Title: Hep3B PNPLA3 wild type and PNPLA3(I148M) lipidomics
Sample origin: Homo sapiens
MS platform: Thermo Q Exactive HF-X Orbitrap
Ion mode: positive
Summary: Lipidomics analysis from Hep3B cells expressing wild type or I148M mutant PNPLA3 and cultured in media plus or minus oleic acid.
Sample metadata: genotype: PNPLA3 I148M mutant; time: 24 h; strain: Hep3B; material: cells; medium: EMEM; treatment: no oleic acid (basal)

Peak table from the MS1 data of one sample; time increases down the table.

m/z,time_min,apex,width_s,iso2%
1488.0977,11.97,1.3e6,10,-
820.6084,11.97,1.2e6,10,-
819.6089,11.97,1.0e6,23,-
817.3884,11.97,1.0e6,10,-
1524.0989,11.97,9.1e5,15,-
766.3430,11.97,7.8e5,7,-
1512.0984,11.99,3.6e6,8,-
1550.1147,11.99,3.2e6,10,73
684.2025,11.99,1.2e6,22,-
1574.1182,11.99,1.2e6,9,-
1470.0535,11.99,8.2e5,5,-
777.6008,11.99,7.8e5,16,-
1544.1589,11.99,6.7e5,14,-
1508.0682,12.00,1.9e6,7,64
911.5618,12.00,1.3e6,7,-
803.8956,12.00,9.9e5,10,-
1472.0695,12.00,6.6e5,8,-
1532.0645,12.02,3.4e6,6,97
819.5711,12.02,2.2e6,17,-
563.5031,12.02,1.9e6,9,-
1655.1123,12.02,1.7e6,6,94
772.7792,12.02,1.1e6,5,-
760.3719,12.02,1.0e6,3,-
651.5346,12.02,9.2e5,11,-
786.5468,12.02,6.9e5,6,-
930.6057,12.03,4.3e6,7,29
653.5500,12.03,3.1e6,6,20
1576.1301,12.03,2.8e6,9,-
1514.1104,12.03,2.6e6,11,-
771.5639,12.03,2.3e6,11,-
1538.1117,12.03,2.0e6,13,-
913.5785,12.03,1.5e6,6,-
1560.1003,12.03,9.7e5,12,-
688.5202,12.03,8.0e5,32,-
674.5104,12.03,7.6e5,7,-
1496.0701,12.04,9.8e5,10,-
825.6092,12.04,7.9e5,16,-
692.5583,12.06,2.3e6,21,-
784.5176,12.06,1.8e6,17,-
1562.1137,12.06,7.2e5,10,-
1548.0960,12.06,5.4e5,10,-
818.5672,12.07,4.0e6,22,-
1540.1251,12.07,1.7e6,12,-
1498.0814,12.07,1.3e6,10,-
788.5963,12.07,9.8e5,8,-
791.5376,12.07,8.3e5,6,-
752.5190,12.09,1.3e6,6,-
762.5638,12.09,1.1e6,11,-
1502.1090,12.09,7.2e5,9,-
853.5768,12.09,5.6e5,7,-
823.5537,12.09,5.3e5,7,-
792.5898,12.10,5.5e6,19,-
589.5187,12.10,2.8e6,8,-
850.5593,12.10,1.3e6,10,-
693.5612,12.10,1.1e6,20,-
804.5509,12.10,8.1e5,28,-
716.5577,12.12,4.2e6,25,-
1306.0644,12.13,1.3e6,7,-
1522.0825,12.13,1.1e6,9,-
1564.1225,12.13,9.5e5,13,-
583.5086,12.13,8.5e5,6,-
1344.0773,12.13,8.3e5,6,-
700.5273,12.13,7.3e5,8,-
790.5889,12.13,5.1e5,14,-
452.3943,12.15,5.7e5,23,-
703.5408,12.15,5.5e5,25,-
713.6551,12.16,3.0e6,9,-
264.2684,12.16,2.8e6,7,-
1508.0665,12.16,1.5e6,4,-
1076.0320,12.16,9.8e5,3,-
282.2788,12.16,8.8e5,8,-
1332.0783,12.16,6.2e5,5,-
658.5956,12.16,5.9e5,21,-
686.2016,12.16,5.2e5,6,-
613.5186,12.17,5.5e6,8,10
1098.0130,12.17,5.3e6,6,29
502.4979,12.17,2.5e6,7,-
717.5608,12.17,2.0e6,23,-
576.4750,12.17,1.9e6,7,-
582.5566,12.17,1.6e6,7,-
1500.0954,12.17,1.2e6,12,-
730.6817,12.17,9.0e5,7,-
639.5338,12.17,7.6e5,10,-
609.5234,12.17,5.3e5,9,-
565.5188,12.17,5.3e5,7,-
1318.0621,12.17,4.8e5,6,-
848.6160,12.19,1.4e6,43,-
658.5096,12.19,1.3e6,25,-
668.6168,12.19,1.1e6,30,-
699.6031,12.19,9.9e5,32,-
707.6055,12.19,9.7e5,20,-
1345.0846,12.19,8.6e5,9,-
1528.1235,12.19,7.1e5,10,-
693.6865,12.19,7.0e5,20,-
1313.1058,12.19,5.0e5,4,-
657.5926,12.20,1.2e6,23,-
1569.0889,12.20,9.1e5,4,-
526.5192,12.20,7.3e5,4,-
864.5739,12.22,2.7e6,9,18
702.6511,12.22,9.7e5,34,-
615.4868,12.22,7.9e5,29,-
720.6100,12.22,7.0e5,14,-
803.5633,12.22,6.8e5,18,-
641.5495,12.23,2.5e6,6,-
687.6311,12.23,1.1e6,27,-
708.5475,12.23,9.8e5,29,-
666.6584,12.23,8.9e5,35,-
1078.7251,12.23,7.1e5,7,-
767.6281,12.23,6.7e5,10,-
805.5546,12.23,5.4e5,18,-
791.5710,12.23,5.1e5,12,-
779.5996,12.23,5.1e5,10,-
918.6062,12.25,2.7e6,6,27
526.4310,12.25,1.7e6,39,-
482.4049,12.25,1.5e6,24,-
901.5787,12.25,1.0e6,5,-
852.5076,12.25,6.8e5,10,-
746.6694,12.25,6.4e5,4,-
860.5397,12.25,6.0e5,8,-
1590.0901,12.25,5.5e5,7,-
681.6500,12.26,5.2e6,28,-
719.6076,12.26,1.4e6,12,-
802.5598,12.26,1.1e6,20,-
810.5306,12.26,8.9e5,11,-
1628.1087,12.26,8.2e5,7,-
703.6544,12.26,7.1e5,18,-
836.5433,12.28,5.1e6,12,-
886.6314,12.28,3.3e6,14,26
591.5343,12.28,2.5e6,13,-
512.4155,12.28,1.1e6,37,-
724.6040,12.28,8.7e5,22,-
468.3892,12.28,7.6e5,27,-
214.4826,12.28,6.1e5,5,-
673.5289,12.28,4.8e5,12,-
703.6249,12.29,2.0e6,28,-
667.6131,12.29,1.7e6,28,-
702.5357,12.29,1.1e6,23,-
684.6109,12.29,8.2e5,35,-
527.4347,12.29,6.0e5,21,-
816.6225,12.29,4.8e5,17,-
614.4833,12.31,1.8e6,38,-
496.4205,12.31,7.9e5,26,-
670.5400,12.31,6.5e5,9,-
682.6532,12.32,2.2e6,31,-
274.2737,12.32,1.4e6,22,-
540.4467,12.32,1.2e6,20,-
246.1011,12.32,7.6e5,33,-
723.5103,12.32,7.2e5,23,-
438.3785,12.32,6.9e5,28,-
1568.1630,12.32,5.0e5,7,-
820.5811,12.33,3.1e6,13,-
844.5833,12.33,2.1e6,9,20
742.5739,12.33,1.8e6,19,-
665.6550,12.33,1.7e6,29,-
714.6582,12.33,1.3e6,12,-
912.6467,12.33,5.5e5,9,-
854.6371,12.33,5.5e5,13,-
683.6079,12.35,1.8e6,25,-
745.6559,12.35,1.8e6,17,-
600.4675,12.35,1.1e6,32,-
772.6493,12.35,1.1e6,7,-
729.6600,12.35,1.1e6,15,-
718.6454,12.35,9.9e5,26,-
772.6671,12.35,8.6e5,8,-
313.3211,12.35,7.9e5,13,-
700.6057,12.35,5.9e5,15,-
704.5567,12.38,9.2e5,14,-
708.6078,12.38,6.1e5,20,-
704.6300,12.38,5.2e5,22,-
832.5821,12.40,6.8e6,35,-
768.5897,12.40,6.6e6,13,-
828.6217,12.40,7.4e5,25,-
700.5272,12.40,7.3e5,11,-
683.6567,12.40,5.7e5,25,-
817.3878,12.40,5.4e5,6,-
723.6016,12.41,1.6e6,14,-
665.5979,12.41,1.3e6,25,-
589.5188,12.41,9.6e5,7,-
823.5439,12.41,8.6e5,11,-
791.0473,12.41,8.4e5,7,-
778.1986,12.41,7.0e5,6,-
752.5203,12.41,6.2e5,6,-
570.4572,12.42,1.9e6,32,-
882.5981,12.42,1.3e6,6,-
227.0701,12.42,1.1e6,43,-
784.5002,12.42,1.0e6,9,-
584.4727,12.42,9.8e5,30,-
644.4938,12.42,9.2e5,29,-
718.5735,12.44,4.5e6,20,-
556.4414,12.44,1.2e6,24,-
586.5165,12.44,9.7e5,5,-
829.5794,12.44,9.2e5,6,-
1541.1303,12.44,6.2e5,5,-
726.5423,12.44,5.9e5,7,-
856.5819,12.46,5.6e6,5,-
546.5242,12.46,2.7e6,6,-
627.5339,12.46,1.5e6,11,-
744.5887,12.46,1.4e6,17,-
628.4993,12.46,1.0e6,27,-
791.5362,12.46,5.1e5,5,-
